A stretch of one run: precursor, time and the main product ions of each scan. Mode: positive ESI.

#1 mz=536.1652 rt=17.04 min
167.0541:181 281.0490:164 299.0607:999 300.0605:296 301.0575:130
415.0358:266 503.1065:399 504.1045:229 519.1390:231 536.1638:230

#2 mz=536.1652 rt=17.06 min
167.0551:170 281.0492:167 299.0603:999 300.0605:327 415.0348:248
503.1091:416 504.1084:239 519.1392:264 520.1375:160 536.1638:316

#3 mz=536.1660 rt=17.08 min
167.0544:200 299.0603:999 300.0601:292 301.0589:138 415.0363:227
503.1057:435 504.1084:249 519.1388:284 520.1356:154 536.1652:325

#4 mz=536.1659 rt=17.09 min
149.0452:154 167.0539:155 281.0504:149 299.0596:999 300.0601:267
415.0354:170 503.1084:468 504.1080:175 519.1360:223 536.1638:323

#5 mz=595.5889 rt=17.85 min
137.1322:195 231.2111:278 282.2893:166 299.3069:429 309.3289:156
310.3105:146 328.3344:243 409.3857:641 537.5336:999 595.5922:293

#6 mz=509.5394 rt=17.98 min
166.1642:53 238.1348:93 272.2483:53 282.2814:90 328.3131:58
451.4849:999 452.4936:307 490.4166:320 491.4182:282 492.4350:60

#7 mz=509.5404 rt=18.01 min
83.0923:58 239.2345:64 254.2421:60 300.2843:73 451.4854:999
452.4843:83 490.4111:428 491.4069:219 492.4163:49 493.4955:56

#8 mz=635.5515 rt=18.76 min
149.1307:123 191.1793:213 203.1776:148 205.1940:189 217.1956:96
219.2081:84 229.1947:116 409.3820:999 410.3839:209 601.4819:98

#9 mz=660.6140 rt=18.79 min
83.0241:44 153.0022:51 155.0195:79 171.0129:187 391.3049:200
599.4799:52 625.5735:40 643.5885:999 644.5892:523 645.5908:196

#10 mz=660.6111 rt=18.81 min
153.0032:65 155.0162:50 171.0126:165 391.3066:166 392.3062:73
599.4797:35 625.5751:45 643.5881:999 644.5892:505 645.5856:168

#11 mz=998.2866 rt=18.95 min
223.0621:150 299.0609:268 355.0688:641 356.0696:187 371.0999:999
372.1003:322 373.0927:153 429.0867:385 445.1187:465 446.1194:154

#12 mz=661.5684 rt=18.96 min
153.0020:71 155.0180:65 171.0132:252 191.1795:107 391.3056:162
392.3083:84 409.3820:215 643.5885:999 644.5865:606 645.5919:223

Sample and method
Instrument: Maxis II q-TOF
Study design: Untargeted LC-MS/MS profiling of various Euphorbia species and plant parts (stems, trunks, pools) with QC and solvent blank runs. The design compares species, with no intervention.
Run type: blank
Title: Various plant parts
